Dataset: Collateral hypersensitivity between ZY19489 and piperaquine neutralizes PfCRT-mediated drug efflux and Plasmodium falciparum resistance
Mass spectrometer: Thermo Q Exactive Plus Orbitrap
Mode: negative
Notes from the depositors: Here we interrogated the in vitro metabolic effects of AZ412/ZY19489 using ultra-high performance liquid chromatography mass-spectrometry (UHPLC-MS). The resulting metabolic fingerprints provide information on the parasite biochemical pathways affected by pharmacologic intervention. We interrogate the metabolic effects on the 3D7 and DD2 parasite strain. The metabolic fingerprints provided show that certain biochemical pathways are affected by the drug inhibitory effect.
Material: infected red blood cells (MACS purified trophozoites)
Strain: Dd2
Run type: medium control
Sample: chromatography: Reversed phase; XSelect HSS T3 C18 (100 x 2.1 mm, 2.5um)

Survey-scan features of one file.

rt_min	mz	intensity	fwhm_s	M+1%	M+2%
19.72	355.224	5.8e5	6	22	13
19.72	385.271	5.0e5	21	23	-
19.72	349.250	5.0e5	9	20	-
19.72	280.180	3.5e5	5	-	-
19.72	294.208	2.7e5	36	20	72
19.72	410.339	2.5e5	5	25	-
19.72	373.244	1.7e5	6	-	-
19.72	384.276	1.6e5	6	-	-
19.72	536.371	1.4e5	5	-	-
19.72	301.250	1.2e5	14	-	-
19.72	411.360	9.0e4	21	-	-
19.72	469.329	8.1e4	5	-	-
19.72	484.412	7.8e4	5	-	-
19.72	430.301	7.7e4	6	-	-
19.72	375.229	7.1e4	14	-	-
19.72	403.231	6.5e4	4	-	-
19.72	392.318	6.5e4	3	-	-
19.72	481.292	6.5e4	10	-	-
19.72	469.438	6.3e4	17	-	-
19.72	374.266	6.2e4	4	-	-
19.72	609.460	6.2e4	3	-	-
19.73	372.214	4.0e5	5	14	-
19.73	355.297	3.1e5	6	23	-
19.73	279.160	1.5e5	5	-	-
19.73	331.180	1.3e5	9	-	-
19.73	418.292	1.0e5	8	-	-
19.73	405.259	1.0e5	14	-	-
19.73	398.266	9.9e4	13	-	-
19.73	592.434	8.2e4	3	-	-
19.73	381.313	6.6e4	19	-	-
19.74	286.203	3.4e5	5	-	-
19.74	367.225	7.1e4	10	-	-
19.74	404.263	7.1e4	12	-	-
19.74	410.274	7.0e4	21	-	-
19.74	293.140	6.6e4	5	-	-
19.75	370.216	3.6e5	5	33	-
19.75	316.229	1.6e5	6	-	-
19.75	385.227	1.6e5	9	-	-
19.75	470.397	1.4e5	9	-	-
19.75	388.233	9.8e4	6	-	-
19.75	313.222	8.3e4	10	-	-
19.75	283.203	7.4e4	16	-	-
19.75	644.465	7.2e4	2	-	-
19.75	661.554	6.9e4	4	-	-
19.75	347.211	6.8e4	7	-	-
19.75	319.216	6.5e4	8	-	-
19.75	356.318	6.2e4	5	-	-
19.76	359.292	3.8e5	6	21	-
19.76	371.255	3.2e5	19	18	-
19.76	396.240	2.3e5	21	24	-
19.76	440.264	1.9e5	6	-	-
19.76	373.235	1.7e5	9	-	-
19.76	494.397	1.1e5	5	-	-
19.76	365.253	1.0e5	10	-	-
19.76	299.271	9.1e4	6	-	-
19.76	372.195	8.5e4	5	-	-
19.76	439.267	8.2e4	4	-	-
19.77	322.239	2.1e5	16	-	-
19.77	369.312	1.4e5	10	-	-
19.78	392.209	3.1e5	5	23	-
19.78	256.229	2.9e5	6	-	-
19.79	364.250	4.5e5	10	-	-
19.79	305.209	2.3e5	5	-	-
19.79	296.223	1.8e5	6	-	-
19.79	292.205	1.8e5	5	-	-
19.79	318.229	1.3e5	8	-	-
19.79	435.270	1.1e5	4	-	-
19.79	281.187	7.2e4	13	-	-
19.79	293.224	6.5e4	6	-	-
19.80	347.234	1.6e5	35	-	-
19.80	408.324	9.3e4	5	-	-
19.80	434.274	7.3e4	4	-	-
19.81	358.239	2.0e5	5	-	-
19.81	328.169	1.2e5	5	-	-
19.81	650.992	8.6e4	3	-	-
19.81	294.219	8.2e4	6	-	-
19.81	325.203	7.4e4	13	-	-
19.82	359.256	6.1e5	8	20	-
19.82	335.211	3.9e5	21	-	-
19.82	418.261	3.0e5	5	30	-
19.82	336.219	2.9e5	28	20	-
19.82	285.126	2.8e5	4	-	-
19.82	365.197	2.5e5	5	-	-
19.82	316.169	2.2e5	5	-	-
19.82	394.216	1.9e5	5	34	-
19.82	323.271	1.6e5	5	-	-
19.82	425.266	1.4e5	38	-	-
19.82	413.266	1.4e5	57	-	-
19.82	265.145	1.3e5	5	-	-
19.82	361.227	1.2e5	10	-	-
19.82	386.255	1.2e5	20	-	-
19.82	415.355	1.2e5	5	-	-
19.82	478.318	1.2e5	7	-	-
19.82	340.228	1.1e5	5	-	-
19.82	404.245	1.1e5	39	-	-
19.82	428.266	9.7e4	12	-	-
19.82	362.245	9.6e4	7	-	-
19.82	293.196	9.2e4	6	-	-
19.82	320.187	8.9e4	100	-	-
19.82	423.251	8.6e4	68	-	-
19.82	345.276	8.6e4	8	-	-
19.82	376.233	8.0e4	4	-	-
19.82	452.266	7.8e4	13	-	-
19.82	318.166	7.2e4	3	-	-
19.82	405.240	7.0e4	10	-	-
19.82	426.298	6.8e4	5	-	-
19.82	401.222	6.5e4	20	-	-
19.83	251.153	4.9e5	5	14	-
19.83	384.240	2.7e5	7	23	-
19.83	362.282	2.4e5	5	26	-
19.83	341.217	2.1e5	6	-	-
19.83	390.229	1.6e5	16	-	-
19.83	307.203	1.5e5	6	-	-
19.83	393.349	1.5e5	5	-	-
19.83	407.269	1.3e5	6	-	-
19.83	431.313	1.2e5	17	-	-
19.83	389.245	1.2e5	10	-	-
19.83	401.339	9.3e4	12	-	-
19.83	376.214	9.2e4	78	-	-
19.83	317.245	8.6e4	4	-	-
19.83	429.326	8.3e4	4	-	-
19.83	341.209	7.9e4	10	-	-
19.83	448.271	6.6e4	14	-	-
19.83	393.248	6.3e4	8	-	-
19.83	377.273	6.3e4	14	-	-
19.83	331.174	6.2e4	46	-	-
19.84	330.185	6.1e5	5	20	32
19.84	368.245	5.6e5	9	22	-
19.84	275.187	3.0e5	6	-	-
19.84	395.244	2.8e5	5	-	-
19.84	473.219	1.5e5	5	-	-
19.84	526.496	1.1e5	5	-	-
19.84	276.197	7.7e4	7	-	-
19.85	284.223	4.0e5	6	21	-
19.85	419.233	9.3e4	8	-	-
19.85	375.206	7.0e4	7	-	-
19.86	621.522	3.0e5	4	37	-
19.86	262.145	2.1e5	5	-	-
19.86	307.155	8.3e4	4	-	-
19.86	255.197	6.9e4	7	-	-
19.87	607.506	1.1e5	6	-	-
19.87	306.185	1.0e5	12	-	-
19.87	509.360	7.5e4	8	-	-
19.87	349.190	6.4e4	4	-	-
19.87	455.422	6.4e4	10	-	-
19.87	350.282	6.2e4	3	-	-
19.88	387.328	6.0e5	5	17	88
19.88	291.161	5.3e5	5	20	-
19.88	330.229	5.2e5	13	18	-
19.88	609.522	5.2e5	4	34	-
19.88	431.335	4.1e5	6	17	47
19.88	408.310	3.2e5	5	23	-
19.88	290.177	2.5e5	14	-	-
19.88	373.227	1.5e5	7	-	-
19.88	595.506	1.5e5	4	-	-
19.88	350.174	1.2e5	6	-	-
19.88	358.216	1.1e5	21	-	-
19.88	392.317	1.1e5	8	-	-
19.88	281.176	9.8e4	7	-	-
19.88	636.533	9.5e4	3	-	-
19.88	597.522	9.2e4	3	-	-
19.88	611.539	7.9e4	3	-	-
19.88	356.317	7.0e4	5	-	-
19.88	649.554	6.8e4	3	-	-
19.88	386.328	6.7e4	5	-	-
19.88	250.201	6.3e4	2	-	-
19.89	277.145	4.8e5	5	18	-
19.89	653.621	2.2e5	4	52	-
19.89	304.169	1.4e5	5	-	-
19.89	460.324	1.1e5	3	-	-
19.89	422.295	1.0e5	4	-	-
19.89	463.282	9.5e4	62	-	-
19.89	658.582	8.4e4	4	-	-
19.89	419.256	7.8e4	59	-	-
19.89	411.242	7.5e4	5	-	-
19.89	426.342	6.4e4	10	-	-
19.89	307.042	6.2e4	14	-	-
19.90	427.318	3.1e5	6	29	-
19.90	543.363	2.4e5	4	29	-
19.90	346.203	2.1e5	7	-	-
19.90	515.368	2.1e5	9	-	-
19.90	430.293	1.2e5	5	-	-
19.90	542.367	1.2e5	5	-	-
19.90	514.372	1.1e5	5	-	-
19.90	311.187	9.9e4	4	-	-
19.90	463.337	8.4e4	4	-	-
19.90	283.192	7.3e4	14	-	-
19.90	443.386	7.1e4	4	-	-
19.90	372.195	6.9e4	5	-	-
19.91	403.274	5.5e5	5	20	27
19.91	457.402	4.7e5	6	29	-
19.91	373.271	4.1e5	6	20	-
19.91	265.181	3.6e5	5	18	-
19.91	328.250	2.0e5	6	-	-
19.91	329.209	8.9e4	5	-	-
19.91	376.245	8.8e4	2	-	-
19.91	321.196	8.0e4	10	-	-
19.91	478.300	7.7e4	3	-	-
19.91	445.321	7.0e4	10	-	-
19.91	345.232	6.5e4	5	-	-
19.92	421.271	4.0e5	6	28	-
19.92	487.301	3.8e5	5	25	-
19.92	439.354	3.6e5	12	34	-
19.92	365.245	3.3e5	50	-	-
19.92	372.276	2.4e5	5	-	-
19.92	425.339	2.3e5	17	-	-
19.92	486.304	1.9e5	4	-	-
19.92	433.357	1.3e5	5	-	-
19.92	342.265	1.1e5	8	-	-
19.92	290.190	8.4e4	3	-	-
19.92	579.473	8.1e4	3	-	-
19.92	664.491	6.4e4	3	-	-
19.92	389.318	6.4e4	3	-	-
19.92	513.391	4.3e5	6	30	-
19.92	314.234	3.4e5	6	18	-
19.92	557.490	2.6e5	4	34	-
19.92	525.391	2.0e5	5	30	-
19.92	499.376	1.5e5	5	-	-
19.92	544.433	1.2e5	3	-	-
19.92	531.402	1.2e5	3	-	-
19.92	553.423	1.1e5	4	-	-
19.92	515.407	1.0e5	6	-	-
19.92	540.402	9.8e4	4	-	-
19.92	499.412	8.1e4	7	-	-
19.92	540.438	7.6e4	3	-	-
19.92	277.192	7.6e4	20	-	-
19.92	251.165	7.0e4	7	-	-
19.92	628.564	6.9e4	2	-	-
19.92	402.266	6.7e4	3	-	-
19.94	461.360	5.2e5	3	26	-
19.94	485.396	2.8e5	4	-	-
19.94	483.342	2.0e5	5	-	-
19.94	291.198	1.9e5	5	-	-
19.94	422.339	1.6e5	5	-	-
19.94	349.221	1.5e5	6	-	-
19.94	389.303	1.2e5	5	-	-
19.94	581.418	1.0e5	4	-	-
19.94	408.200	1.0e5	4	-	-
19.94	494.397	9.5e4	5	-	-
19.94	459.344	9.0e4	6	-	-
19.94	584.465	9.0e4	5	-	-
19.94	363.197	8.4e4	3	-	-
19.94	583.434	8.3e4	3	-	-
19.94	258.208	8.0e4	11	-	-
19.95	401.258	5.1e5	6	17	30
19.95	312.180	4.4e5	5	14	-
19.95	566.454	4.1e5	4	32	-
19.95	503.407	3.4e5	4	30	-
19.95	317.201	3.3e5	5	-	-
19.95	512.407	3.2e5	4	30	-
19.95	410.255	2.9e5	49	26	-
19.95	390.266	2.5e5	9	-	-
19.95	350.217	2.5e5	6	-	-
19.95	334.208	2.3e5	5	-	-
19.95	511.376	2.1e5	5	26	-
19.95	386.211	2.1e5	6	-	-
19.95	562.451	2.1e5	5	38	-
19.95	514.423	1.7e5	4	-	-
19.95	326.165	1.1e5	4	-	-
19.95	501.391	1.1e5	5	-	-
19.95	319.198	1.1e5	5	-	-
19.95	596.465	1.1e5	4	-	-
19.95	364.193	1.1e5	4	-	-
19.95	319.216	9.2e4	6	-	-
19.95	407.204	8.7e4	4	-	-
19.95	529.386	8.5e4	4	-	-
19.95	415.238	8.3e4	35	-	-
19.95	582.449	7.8e4	4	-	-
19.95	316.229	7.4e4	8	-	-
19.95	598.444	7.0e4	3	-	-
19.95	556.434	6.8e4	3	-	-
19.95	554.417	6.6e4	3	-	-
19.96	365.281	2.4e5	7	23	-
19.97	539.407	6.5e4	5	-	-
19.98	279.244	3.7e5	4	17	-
19.98	523.412	1.7e5	12	-	-
19.98	426.323	1.4e5	5	-	-
19.98	428.277	8.5e4	5	-	-
19.98	429.253	7.7e4	8	-	-
19.98	421.249	7.5e4	13	-	-
19.99	487.412	2.3e5	4	30	-
19.99	321.255	9.2e4	14	-	-
19.99	471.362	8.5e4	4	-	-
19.99	385.234	7.8e4	5	-	-
19.99	307.156	7.3e4	4	-	-
19.99	389.222	6.3e4	8	-	-
19.99	431.256	6.2e4	28	-	-
20.00	337.250	5.6e5	6	21	-
20.00	256.192	5.5e5	9	17	-
20.00	565.423	2.4e5	8	35	-
20.00	324.255	2.1e5	6	-	-
20.00	428.313	1.7e5	6	-	-
20.00	426.250	1.4e5	8	-	-
20.00	377.258	9.1e4	6	-	-
20.00	483.381	8.8e4	10	-	-
20.00	567.439	8.0e4	8	-	-
20.00	402.206	7.8e4	6	-	-
20.00	271.192	7.3e4	4	-	-
20.00	368.292	7.3e4	4	-	-
20.00	445.272	7.1e4	38	-	-
20.00	398.211	6.3e4	4	-	-
20.00	404.267	6.2e4	7	-	-
20.01	352.250	5.8e5	11	22	-
20.01	263.165	5.0e5	5	18	-
20.01	292.205	3.1e5	5	-	-
20.01	302.234	2.6e5	6	-	-
20.01	294.202	1.2e5	5	-	-
20.01	400.318	7.8e4	5	-	-
20.03	388.233	1.5e5	5	-	-
20.03	411.360	9.1e4	13	-	-
20.03	387.237	7.6e4	3	-	-
20.03	455.277	7.2e4	12	-	-
20.03	431.313	7.2e4	11	-	-
20.04	285.219	3.5e5	5	16	-
20.04	308.224	2.8e5	13	-	-
20.04	345.240	2.5e5	5	31	-
20.04	471.381	2.4e5	8	27	-
20.04	369.313	1.6e5	9	-	-
20.04	451.355	1.4e5	13	-	-
20.04	272.187	1.4e5	11	-	-
20.04	475.355	1.2e5	7	-	-
20.04	433.271	1.1e5	69	-	-
20.04	360.219	1.0e5	44	-	-
20.04	309.255	9.6e4	6	-	-
20.04	321.196	8.7e4	5	-	-
20.04	447.336	6.6e4	8	-	-
20.04	339.302	6.5e4	16	-	-
20.05	318.208	2.3e5	9	22	-
20.05	404.221	8.4e4	20	-	-
20.05	288.197	7.1e4	3	-	-
20.06	360.240	5.8e5	6	19	-
20.07	414.229	1.2e5	6	-	-
20.07	700.989	9.2e4	3	-	-
20.07	413.233	8.8e4	3	-	-
20.07	386.235	8.7e4	5	-	-
20.07	333.248	8.4e4	4	-	-
20.07	384.215	7.4e4	4	-	-
20.07	418.292	6.5e4	5	-	-
20.08	372.232	6.1e5	7	-	-
20.08	320.224	5.4e5	9	19	47
20.08	392.245	4.7e5	10	24	-
20.08	357.196	4.3e5	5	18	34
20.08	397.271	4.1e5	30	20	-
20.08	437.303	2.8e5	46	26	-
20.08	379.261	2.2e5	27	23	-
20.08	336.196	1.9e5	6	-	-
20.08	365.318	1.5e5	5	-	-
20.08	542.454	8.4e4	21	-	-
20.08	433.321	8.3e4	5	-	-
20.08	474.371	8.3e4	5	-	-
20.08	425.258	7.2e4	5	-	-
20.09	389.240	1.8e5	6	-	-
20.09	374.229	1.7e5	8	28	-
20.10	387.243	5.7e5	6	-	-
20.10	403.274	3.2e5	8	-	-
20.10	330.208	2.7e5	6	21	-
20.10	383.329	2.4e5	5	21	-
20.10	414.261	9.7e4	6	-	-
20.10	496.413	6.6e4	6	-	-
20.11	427.318	5.8e5	9	24	-
20.11	479.386	3.7e5	6	26	-
20.11	373.235	1.9e5	8	-	-
20.11	439.282	1.6e5	34	-	-
20.11	405.271	9.5e4	8	-	-
20.11	358.316	8.7e4	6	-	-
20.11	398.311	7.2e4	8	-	-
20.11	394.279	6.2e4	8	-	-
20.12	288.218	2.6e5	5	-	-
20.12	385.308	2.3e5	6	-	-
20.12	295.239	1.2e5	10	-	-
20.12	525.428	1.0e5	23	-	-
20.12	477.298	9.7e4	59	-	-
20.12	361.264	7.0e4	3	-	-
20.12	360.259	6.9e4	3	-	-
20.12	331.216	6.9e4	9	-	-
20.13	297.219	5.0e5	8	17	-
20.13	355.261	4.4e5	9	20	-
20.13	283.239	2.7e5	6	19	-
20.13	370.260	2.5e5	23	-	-
20.13	356.281	1.3e5	7	-	-
20.13	403.261	1.2e5	17	-	-
20.13	422.340	1.1e5	6	-	-
20.13	417.276	1.1e5	71	-	-
20.13	298.239	6.5e4	8	-	-
20.14	359.211	3.0e5	5	-	-
20.14	464.322	8.0e4	10	-	-
20.15	361.208	9.5e4	6	-	-
20.15	327.218	8.5e4	4	-	-
20.16	250.145	3.6e5	9	16	-
20.16	319.216	1.9e5	6	-	-
20.16	390.262	1.1e5	5	-	-
20.17	398.211	4.7e5	5	24	31
20.17	302.234	4.2e5	5	19	-
20.17	408.276	3.7e5	8	23	-
20.17	335.271	3.2e5	13	21	-
20.17	422.256	2.5e5	6	24	-
20.17	391.261	1.7e5	26	-	-
20.17	484.376	1.6e5	7	-	-
20.17	386.292	1.4e5	5	-	-
20.17	400.290	1.2e5	12	-	-
